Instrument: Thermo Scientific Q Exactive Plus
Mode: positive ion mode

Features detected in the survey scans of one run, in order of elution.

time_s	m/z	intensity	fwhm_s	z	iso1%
668	603.3835	9.8e5	3	-	-
668	596.1715	9.6e5	3	-	-
668	550.3376	9.4e5	5	2	52
668	522.6377	9.2e5	5	3	69
668	783.4527	8.9e5	4	2	78
668	556.3390	8.1e5	7	-	-
668	599.3760	8.1e5	3	-	-
668	589.5613	8.1e5	3	-	-
668	599.7778	7.9e5	3	-	-
668	592.7662	7.8e5	3	-	-
668	586.1560	7.8e5	3	-	-
668	552.0802	7.6e5	4	-	-
668	596.3726	6.9e5	4	-	-
668	556.0863	6.6e5	4	-	-
668	586.3577	6.1e5	3	-	-
668	565.7412	6.0e5	3	-	-
668	589.1593	5.8e5	4	-	-
668	424.3056	5.3e5	4	-	-
668	562.3349	5.2e5	3	2	107
668	584.7631	5.2e5	4	-	-
668	577.9525	5.1e5	3	-	-
668	564.7491	5.0e5	4	-	-
668	290.2690	1.7e6	3	-	-
668	588.1676	1.3e6	4	-	-
668	587.9671	9.6e5	4	-	-
668	588.3687	9.0e5	4	-	-
668	541.6641	8.1e5	3	3	73
668	746.4163	7.2e5	6	2	74
668	511.6211	6.7e5	4	-	-
668	563.0869	6.4e5	3	-	-
668	588.5699	6.1e5	4	-	-
668	571.1410	5.3e5	3	-	-
668	581.3578	5.0e5	4	-	-
669	580.1135	2.0e6	4	-	-
669	484.2871	1.7e6	5	3	67
669	611.7876	1.7e6	4	-	-
669	579.8628	1.6e6	4	-	-
669	611.9881	1.5e6	4	-	-
669	611.5867	1.2e6	3	-	-
669	489.2672	9.0e5	4	2	55
669	561.3444	8.4e5	6	2	73
669	597.1738	8.1e5	5	-	-
669	478.6119	7.6e5	4	3	54
669	567.3439	7.1e5	4	-	-
669	472.9361	7.1e5	4	3	62
669	598.3668	7.0e5	3	-	-
669	598.1661	6.8e5	3	-	-
669	596.7725	6.7e5	4	-	-
669	571.3476	6.4e5	5	-	-
669	608.3824	6.3e5	3	-	-
669	594.9612	6.2e5	4	1	59
669	574.3446	5.7e5	4	-	-
669	459.5964	5.4e5	6	3	66
669	601.5712	5.2e5	3	-	-
669	567.0932	5.0e5	3	-	-
669	608.5830	4.9e5	3	-	-
669	597.9643	4.9e5	4	-	-
669	576.1084	4.8e5	4	-	-
670	542.9886	2.8e6	4	3	92
670	590.8694	1.7e6	4	2	70
670	620.5929	1.4e6	3	-	-
670	620.7934	1.2e6	3	-	-
670	620.3923	1.2e6	3	-	-
670	596.9728	9.6e5	5	-	-
670	531.6367	9.4e5	4	3	81
670	537.3130	8.8e5	4	3	84
670	582.3574	8.3e5	4	-	-
670	620.9946	7.8e5	3	-	-
670	561.5953	7.8e5	5	-	-
670	525.9619	7.6e5	3	3	97
670	606.9709	6.3e5	4	-	-
670	805.4660	6.0e5	4	2	81
670	578.3517	5.8e5	4	-	-
670	582.6069	5.8e5	3	-	-
670	578.0996	5.5e5	3	-	-
670	593.5681	5.5e5	4	-	-
670	586.8637	5.4e5	3	-	-
670	586.6125	5.3e5	2	-	-
670	613.7823	5.3e5	3	-	-
670	603.5651	5.3e5	3	-	-
670	617.1872	5.0e5	3	-	-
670	597.3753	5.0e5	4	-	-
670	606.7696	4.8e5	4	1	57
670	581.9576	4.8e5	4	-	-
670	603.7660	4.8e5	2	-	-
670	573.8426	4.8e5	3	-	-
671	591.1202	1.8e6	4	-	-
671	629.5987	1.2e6	3	-	-
671	605.7783	1.1e6	4	-	-
671	629.3982	1.1e6	4	-	-
671	572.6019	8.2e5	5	-	-
671	605.5780	7.8e5	4	-	-
671	605.9791	7.7e5	4	-	-
671	629.1975	7.3e5	2	-	-
671	118.0651	6.2e5	8	-	-
671	572.8526	5.7e5	4	2	88
671	606.1801	5.3e5	3	-	-
671	615.7766	4.9e5	3	-	-
672	602.1267	1.7e6	4	-	-
672	498.9626	1.6e6	5	3	62
